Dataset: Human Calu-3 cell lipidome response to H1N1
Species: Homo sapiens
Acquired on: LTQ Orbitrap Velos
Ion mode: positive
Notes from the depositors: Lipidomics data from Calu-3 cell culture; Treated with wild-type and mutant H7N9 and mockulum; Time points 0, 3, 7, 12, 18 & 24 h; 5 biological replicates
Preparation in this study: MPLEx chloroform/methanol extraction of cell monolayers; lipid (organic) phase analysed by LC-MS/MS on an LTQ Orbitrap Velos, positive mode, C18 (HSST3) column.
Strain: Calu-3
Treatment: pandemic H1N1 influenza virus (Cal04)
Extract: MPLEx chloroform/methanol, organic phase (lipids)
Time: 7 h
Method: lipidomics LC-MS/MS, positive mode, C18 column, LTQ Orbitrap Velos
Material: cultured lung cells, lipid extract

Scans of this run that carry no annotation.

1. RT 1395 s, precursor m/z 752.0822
50-100%:
143.0683 115.0738
15-50%:
171.0626
0-15%:
647.0412 525.1580 304.2595 184.0709 125.0578 114.0898

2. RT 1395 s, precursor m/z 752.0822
50-100%:
735.0425
0-15%:
742.9507 728.9867 707.4814 697.3840 563.6750 555.1235 522.9272 458.9970 171.0755

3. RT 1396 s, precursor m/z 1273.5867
50-100%:
637.4026
15-50%:
581.3331
0-15%:
525.2158 469.2316

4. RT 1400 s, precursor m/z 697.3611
50-100%:
581.2339
15-50%:
637.2963 525.1673
0-15%:
659.2651 654.3085 603.1196 560.6874 547.4173 495.7833 393.0820 375.0306 309.2454 245.2125 229.0284 206.0698 184.0700 159.8699

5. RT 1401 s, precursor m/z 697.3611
50-100%:
680.6170 660.4474 596.4680
15-50%:
659.2651 619.5995 605.5491 510.3380 509.2775 432.1146 383.1983 367.0942

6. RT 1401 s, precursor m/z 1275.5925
50-100%:
639.2804 638.3672 637.3585
15-50%:
583.2880 582.2315 581.2349 526.1395
0-15%:
527.1934 525.1761 470.2245

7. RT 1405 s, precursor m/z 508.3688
50-100%:
493.1949 452.2179 104.0802
15-50%:
504.2296 488.1104 480.6779 466.1302 437.4396 421.3079 183.9524
0-15%:
490.3708 451.1149 448.3500 447.3224 310.1710 168.1430

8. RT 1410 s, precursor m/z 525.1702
50-100%:
525.1742 469.1130
15-50%:
239.0444
0-15%:
470.1159 413.0510 393.0829 337.0204 295.1068 283.1066 240.0477 227.0446 141.0686

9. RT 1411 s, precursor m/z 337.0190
50-100%:
337.0196
15-50%:
227.0440 175.0133 163.0136 151.0137
0-15%:
307.0097 257.0543 254.9786 239.0438 221.0334 187.0132 181.0239 169.0740 159.0786 141.0683 133.0034 129.0685 98.9832

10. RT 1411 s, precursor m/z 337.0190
50-100%:
162.9418 141.0304
15-50%:
254.9427 238.9918 227.0005 175.0006 159.0543
0-15%:
319.1389 306.9973 257.0656 237.0073 221.0318 187.0619 181.1067 151.0269 131.0542 99.0729

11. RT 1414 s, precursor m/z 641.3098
50-100%:
585.2454
15-50%:
584.2421 529.1835 528.1810
0-15%:
641.3073 527.1751 525.1552 472.1178 397.0887 396.0885 395.0840 340.0270 339.0218

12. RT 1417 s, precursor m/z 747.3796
50-100%:
184.0840
15-50%:
730.5002 729.5133 659.4862 185.2093
0-15%:
737.2938 716.3666 662.4478 660.3398 575.6766 558.5199 552.4523 529.3463 528.5613 427.0930 272.1949 187.9558 166.1575

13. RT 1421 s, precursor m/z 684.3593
50-100%:
583.2404
15-50%:
639.3012 582.2378 569.3940 527.1791 359.0240 341.0141
0-15%:
638.3025 526.1746 522.2565 429.0808 355.0646 285.0053 239.0911 225.0390 221.0812 184.0706 149.0427

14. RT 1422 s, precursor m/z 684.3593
50-100%:
654.5562 639.3519 638.5120 553.7252 523.2949 430.1951
15-50%:
676.9032 659.0593 586.5809 556.2283 526.5870 510.2488 494.4937 395.2980 369.2280 367.9887 359.3091 214.1082

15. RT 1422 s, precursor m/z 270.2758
50-100%:
270.2757
15-50%:
158.1519
0-15%:
229.9205

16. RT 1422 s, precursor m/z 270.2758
50-100%:
158.1627
15-50%:
252.2837
0-15%:
253.1203 240.0446 228.0644 210.9821 203.1761 187.0256 146.1837

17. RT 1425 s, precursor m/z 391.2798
50-100%:
251.0331
15-50%:
279.2016
0-15%:
373.3035 335.1233 293.2553 195.0594 167.0386 149.0281 147.1625

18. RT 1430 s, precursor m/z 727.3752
50-100%:
669.3200 613.2603
15-50%:
557.1968 369.1770
0-15%:
630.4534 620.9752 469.0859 402.3037 213.1480 123.0574

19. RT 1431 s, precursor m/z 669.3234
50-100%:
613.2604 557.1984 369.1779
15-50%:
669.3221 313.1158 181.0236
0-15%:
501.1357 383.1937 283.1057 245.0905

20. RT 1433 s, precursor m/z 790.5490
50-100%:
605.5939
0-15%:
773.5953 772.5894 748.2526 731.5996 730.9187 716.6044 692.6455 669.3212 184.0937

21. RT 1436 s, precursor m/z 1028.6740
50-100%:
1010.7441 968.5726
15-50%:
1009.7579 984.9740 967.4764 965.9374 943.3762 908.5665 907.7063 762.3557 730.3022 690.5184 674.5367 607.5829 547.3945 526.4322 465.3303 351.3546

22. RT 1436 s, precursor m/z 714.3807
50-100%:
669.3220 613.2603 369.1778
15-50%:
557.1982
0-15%:
313.1157 283.1056 245.0907 181.0236

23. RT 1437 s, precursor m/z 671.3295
50-100%:
559.2038 371.1834 370.1810 369.1772 314.1188 181.0233
15-50%:
615.2657 558.2028 315.1211 313.1154 284.1085 283.1056 245.0902 189.0281 183.0278 182.0266
0-15%:
614.2614 227.0429

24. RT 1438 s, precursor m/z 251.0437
50-100%:
233.1828 175.0373
0-15%:
215.2015 209.0945 208.1249 205.2292 195.1640 181.0714 148.8628 137.1546 117.1192 57.0801

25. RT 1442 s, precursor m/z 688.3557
50-100%:
671.5569 670.5364 627.2361
15-50%:
679.6550 669.6827 656.6680 644.4436 628.5588 615.3889 590.3143 568.2444 567.1511 526.5117 518.2888 503.2883 469.7725 432.2084 349.3831

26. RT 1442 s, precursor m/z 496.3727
50-100%:
104.1057
15-50%:
496.3693 184.0707
0-15%:
124.9982

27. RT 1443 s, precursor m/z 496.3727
50-100%:
478.3772 104.0431
15-50%:
479.4443 184.0269
0-15%:
437.4259 435.3144 419.4089 283.0875 258.1855

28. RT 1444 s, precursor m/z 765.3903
50-100%:
669.4812 667.6039
15-50%:
748.6285 747.5432 746.8413 730.5341 721.5691 580.6400
0-15%:
759.5333 736.2053 729.4440 720.4177 708.4039 705.4081 687.5255 677.4800 508.4743 184.1371

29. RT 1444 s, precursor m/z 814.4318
50-100%:
184.0707 128.1054
15-50%:
207.9950 146.1157
0-15%:
669.3192 613.2600 557.1998 369.1795 329.9570 313.1142 145.0947 135.0789 120.9648

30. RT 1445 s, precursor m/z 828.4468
50-100%:
184.0706
15-50%:
142.1207
0-15%:
669.3212 613.2609 309.2744 223.9685 160.1309 104.1055

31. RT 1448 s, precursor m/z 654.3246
50-100%:
637.3662
15-50%:
594.2441 569.1714
0-15%:
645.5822 635.8064 624.6654 623.0441 619.7045 592.5225 570.6111 539.3668 513.4134 414.1844 411.4796 398.2384 370.0392 350.0950 252.1355

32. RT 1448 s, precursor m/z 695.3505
50-100%:
635.2812 184.0710
15-50%:
610.3130 185.0742
0-15%:
652.3098 579.2167 558.7222 391.9812 311.2888 265.2951 205.1920 170.0164 133.0843 104.1059

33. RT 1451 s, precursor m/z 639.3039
50-100%:
583.2405 527.1785
15-50%:
582.2375 526.1757 395.0860 394.0845 393.0813 339.0243 338.0225 337.0192
0-15%:
639.3027 471.1170 470.1141 240.0468 239.0433 184.0711 148.1182 147.1149

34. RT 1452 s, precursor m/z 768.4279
50-100%:
669.3221 613.2601 100.1109
15-50%:
557.1989 369.1777 184.0708
0-15%:
709.5063 313.1158 146.9796

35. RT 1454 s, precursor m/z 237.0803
50-100%:
195.0334 116.9666
0-15%:
237.0805 134.9769

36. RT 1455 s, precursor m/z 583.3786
50-100%:
219.1712
15-50%:
527.1782
0-15%:
526.1749 395.0864 394.0843 163.1094

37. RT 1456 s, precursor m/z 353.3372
50-100%:
151.1460 137.1307 123.1153 109.0998
15-50%:
191.1767 165.1614 149.1305 127.1101 111.1154 97.1000 95.0844
0-15%:
193.1923 179.1770 177.1614 163.1460 135.1149 125.1309 121.0997

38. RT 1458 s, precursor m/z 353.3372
50-100%:
335.2698 317.3737 193.1357 165.0928 151.0876
15-50%:
309.2563 293.2658 275.3452 247.1481 233.2486 211.2443 191.1391 179.1335 137.1523 125.0776 123.0561 109.0816
0-15%:
287.2849

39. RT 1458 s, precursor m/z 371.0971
50-100%:
195.0334
15-50%:
355.0653 285.0060 116.9666
0-15%:
329.0033 310.9926 268.9461 266.9954 159.0128 106.0850

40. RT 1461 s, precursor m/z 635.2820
50-100%:
618.3978 617.4255 579.2769
15-50%:
619.2668 591.5903 489.7414 183.9465
0-15%:
625.9147 612.9029 577.3373 576.2765 574.8619 523.3159 517.4059 461.3486 427.3062 356.9673 222.9960

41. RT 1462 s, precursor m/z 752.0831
50-100%:
184.0704 143.0682 115.0738
15-50%:
171.0624
0-15%:
748.5388 653.4774 647.0411 639.2286 590.6981 562.2437 525.1586 283.2597 277.2168 185.0742 135.0779 133.0842 125.0581 111.0427

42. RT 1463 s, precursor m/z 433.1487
50-100%:
98.9830
15-50%:
433.1479 210.9470 208.9502
0-15%:
377.0869 322.9114 321.0241 320.9149 244.9938 212.9437

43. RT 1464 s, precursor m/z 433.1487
50-100%:
377.0542 322.8783 320.8493
0-15%:
415.2332 318.9364 210.9172 208.9294

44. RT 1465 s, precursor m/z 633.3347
50-100%:
615.8022 573.2463 295.1972 293.3160 265.2136
15-50%:
614.9003 601.1669 589.0473 572.3005 571.4037 559.6454 550.8405 548.4011 525.7067 473.4353 321.2363 271.1824 183.9950

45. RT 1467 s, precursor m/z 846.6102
50-100%:
828.5420 661.7562
15-50%:
787.5955
0-15%:
837.1016 832.8735 814.4637 810.6782 786.7811 785.4116 759.5647 743.2908 716.6793 662.6618 660.9357 648.1923 564.2266 465.2777 184.1795

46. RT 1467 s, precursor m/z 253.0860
50-100%:
168.9816 116.9665 108.9251
15-50%:
229.9202 195.0333 150.9539 132.9610 95.0842
0-15%:
239.9160 235.1273 213.8429 196.1654 192.9999 138.9911 126.9350 123.1156 109.0997 98.9825

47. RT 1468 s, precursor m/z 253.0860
50-100%:
235.1645 210.9880 195.0532
15-50%:
193.0447 177.0318
0-15%:
231.2012 217.2162 209.1655 207.2524 197.0818 195.9663 175.0786 169.0324 151.1414 137.0074 125.0723

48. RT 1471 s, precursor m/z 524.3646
50-100%:
184.0708 104.1058
15-50%:
524.3635
0-15%:
506.3534

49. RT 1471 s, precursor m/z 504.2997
50-100%:
461.2580
0-15%:
504.2979 443.2475 341.3009 120.9646

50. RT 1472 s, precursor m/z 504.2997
50-100%:
461.2674 443.2602
15-50%:
486.3136

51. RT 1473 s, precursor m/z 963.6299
50-100%:
482.3403
15-50%:
464.3240
0-15%:
945.7483 341.2790

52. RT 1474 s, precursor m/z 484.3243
50-100%:
343.3064
15-50%:
342.3040 341.3008 104.1056
0-15%:
184.0717 171.0991 125.0939 105.1087 97.1001

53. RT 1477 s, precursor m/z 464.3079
50-100%:
446.3343 421.2114
15-50%:
310.3167
0-15%:
447.2787 421.8794 419.3280 292.2802

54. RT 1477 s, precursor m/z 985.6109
50-100%:
461.2577
15-50%:
504.2987 443.2466
0-15%:
863.4911 597.2355 584.2496 341.3011

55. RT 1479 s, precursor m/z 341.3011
50-100%:
323.2948 285.2111
15-50%:
324.2479 281.3197 267.2208 247.2640 95.0746
0-15%:
305.1980 299.2894 295.1901 277.2841 265.2629 245.2104 211.1584 191.1516 181.0527 163.1612 149.0500

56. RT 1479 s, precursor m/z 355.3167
50-100%:
285.0058
15-50%:
266.9955 109.0998
0-15%:
339.0337 337.2876 313.2002 295.1904 268.9746 104.0772 103.0740

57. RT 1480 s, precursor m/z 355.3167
50-100%:
337.2657 267.0509 109.0676
15-50%:
338.2623 295.2978 268.0375 127.1003
0-15%:
339.3180 325.3721 320.3375 311.1519 309.3385 299.3317 285.1021 255.1355 243.3051 175.0495 165.1342

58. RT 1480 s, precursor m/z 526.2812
50-100%:
465.2288
15-50%:
526.2807 167.9776
0-15%:
483.2387 470.1147 185.9875 185.0744 184.0708 104.1058

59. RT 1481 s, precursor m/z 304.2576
50-100%:
304.2569
0-15%:
286.1723 224.9743 215.1243 212.2334 107.9462 100.8678 91.0531

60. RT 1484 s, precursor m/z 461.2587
50-100%:
443.2567
15-50%:
444.2533 341.3643
0-15%:
459.2056 453.1547 451.7289 442.2484 438.3967 377.3948 369.1892 363.2983 342.3477 195.1019 120.9433
